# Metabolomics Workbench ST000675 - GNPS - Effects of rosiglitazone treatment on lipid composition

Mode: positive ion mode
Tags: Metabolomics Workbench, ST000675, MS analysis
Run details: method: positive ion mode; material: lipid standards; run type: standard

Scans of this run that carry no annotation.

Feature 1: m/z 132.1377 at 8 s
132.1408, 100%
86.0963, 82%
115.0836, 27%
58.0723, 4%

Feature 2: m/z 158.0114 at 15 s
98.9724, 100%
54.9866, 12%
139.9938, 6%
57.9354, 4%

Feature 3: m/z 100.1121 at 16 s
100.1094, 100%
55.0555, 90%
83.0840, 67%
59.0593, 8%
53.0406, 4%
58.0651, 4%
71.9530, 2%

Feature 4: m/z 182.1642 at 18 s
166.9942, 100%
99.0837, 34%
84.0807, 32%
99.0942, 26%
164.0647, 22%
122.9390, 19%
163.9571, 11%
99.9813, 9%

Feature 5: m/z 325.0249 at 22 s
161.0173, 100%
325.0229, 82%
243.0262, 66%
161.0264, 23%
243.0471, 13%

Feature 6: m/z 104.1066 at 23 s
104.1050, 100%
60.0817, 22%
58.0647, 17%
59.0747, 2%

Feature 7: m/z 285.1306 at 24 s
285.1339, 100%
202.9691, 85%
135.0052, 60%
164.9201, 42%
120.9661, 21%
249.1180, 18%
164.9345, 15%
225.1304, 11%
224.8699, 11%
120.9855, 11%
104.9919, 4%

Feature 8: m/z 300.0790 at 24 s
186.9961, 100%
104.9916, 66%
300.0786, 14%
155.9642, 3%

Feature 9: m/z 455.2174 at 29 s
69.0475, 100%
121.0616, 30%
164.9164, 6%

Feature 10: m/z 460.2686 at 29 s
460.2678, 100%
415.2038, 12%
74.0965, 11%
119.0904, 8%
74.1017, 4%
415.2288, 1%

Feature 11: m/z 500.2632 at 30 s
387.1842, 100%
500.2666, 32%
105.0692, 28%
440.0985, 17%
267.1277, 10%

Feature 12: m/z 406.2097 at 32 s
389.1874, 100%
406.2151, 27%
105.0714, 19%
121.0669, 11%
106.0741, 8%
268.1245, 7%
123.0697, 6%
269.1266, 6%
122.0680, 5%
147.0664, 4%
281.0454, 4%
107.0821, 2%
93.0706, 2%
129.0562, 2%

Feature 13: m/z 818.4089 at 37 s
415.2131, 100%
818.4115, 40%
432.2346, 36%
387.1829, 21%
119.0861, 11%
404.2071, 10%
267.1256, 6%
281.1396, 6%
369.1675, 5%
135.0814, 5%
404.2259, 3%

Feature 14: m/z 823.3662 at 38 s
437.1956, 100%
823.3730, 33%
409.1657, 27%

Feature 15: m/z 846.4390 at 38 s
415.2125, 100%
432.2393, 51%
846.4397, 27%
119.0869, 11%
281.1393, 8%
295.1183, 4%
397.2056, 2%

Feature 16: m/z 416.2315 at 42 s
119.0871, 100%
120.0887, 67%
135.0792, 13%
136.0821, 7%
88.1143, 7%
108.0889, 5%
281.1372, 4%
133.0683, 4%
399.2431, 4%
399.2665, 4%
282.1447, 3%
117.0759, 3%
91.0563, 3%
371.9257, 3%

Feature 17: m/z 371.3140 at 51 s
59.0631, 100%
129.0561, 13%
147.0665, 11%
325.2850, 11%
271.9398, 10%
249.0249, 10%
204.9999, 9%
178.9921, 8%
244.9646, 7%
352.9495, 4%
208.1685, 3%
128.9489, 2%

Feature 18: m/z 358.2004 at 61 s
341.0964, 100%
256.9661, 38%
358.2003, 15%
165.0659, 7%
313.1510, 6%
91.0544, 3%
149.0251, 2%

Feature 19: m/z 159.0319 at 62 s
98.9753, 100%
54.9881, 29%
98.9972, 7%
54.9943, 4%
117.0633, 3%

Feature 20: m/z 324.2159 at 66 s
279.1632, 100%
279.0948, 92%
149.0232, 55%
282.1797, 18%
205.0853, 15%
201.0462, 15%
57.0725, 8%

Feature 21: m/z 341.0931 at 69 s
341.0938, 100%
152.0584, 11%
296.9649, 9%
172.9404, 8%
238.8658, 8%
210.8720, 7%
296.9510, 6%
212.9357, 5%
229.0458, 4%
228.0878, 4%
214.9496, 4%
158.9919, 3%
229.0352, 2%
218.9525, 2%

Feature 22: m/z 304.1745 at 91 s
287.1439, 100%
199.1673, 51%
113.0647, 45%
304.1776, 37%
113.0583, 31%
183.9560, 29%
287.2244, 29%
262.9767, 21%
111.1238, 13%
138.9671, 5%

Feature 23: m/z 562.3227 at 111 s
517.2664, 100%
119.0873, 96%
517.2408, 62%
532.3574, 51%
263.1281, 40%
473.2571, 36%
397.1647, 33%
397.1973, 22%
474.2739, 18%
383.1968, 16%
397.2136, 11%
383.1831, 11%
133.0674, 6%
249.1093, 4%
231.1024, 4%

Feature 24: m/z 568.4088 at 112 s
510.3571, 100%
184.0733, 14%
568.4086, 13%
492.3456, 7%
104.1075, 2%

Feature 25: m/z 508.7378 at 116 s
492.3512, 100%
102.1275, 5%

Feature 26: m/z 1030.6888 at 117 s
1030.6927, 100%
1019.7028, 33%
510.3566, 8%
532.3411, 7%
776.0118, 3%
510.3802, 2%
473.2661, 2%
524.3737, 2%
492.3458, 1%
184.0734, 1%
1020.7379, 1%
104.1068, 1%
1020.6833, 1%
511.3655, 1%
533.3300, 1%
612.2885, 1%

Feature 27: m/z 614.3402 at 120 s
532.3380, 100%
614.3389, 80%
473.2645, 43%
451.2220, 27%
554.3210, 10%
104.1068, 4%
552.2944, 3%
327.2908, 2%
511.2388, 2%

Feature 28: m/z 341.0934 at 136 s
341.0913, 100%
296.9675, 14%
165.0675, 11%
174.9265, 10%
218.9279, 9%
152.0621, 7%
280.9200, 3%
194.9179, 3%

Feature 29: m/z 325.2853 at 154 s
208.1687, 100%
325.2838, 78%
220.9639, 66%
280.0928, 56%
264.9844, 42%
88.1157, 33%
201.0428, 26%
283.1831, 19%
224.1202, 17%
146.9159, 13%
237.0587, 11%
308.2662, 11%
226.1713, 11%
181.1010, 10%
179.0876, 10%
88.1090, 7%
220.9997, 5%
180.1743, 5%
93.0657, 4%

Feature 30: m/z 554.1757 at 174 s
371.1023, 100%
355.0700, 71%
554.1788, 26%
281.0515, 24%
223.0641, 23%
266.9995, 22%
207.0318, 13%
537.1533, 6%
297.0810, 5%
519.1386, 5%
341.0201, 4%
503.1113, 3%
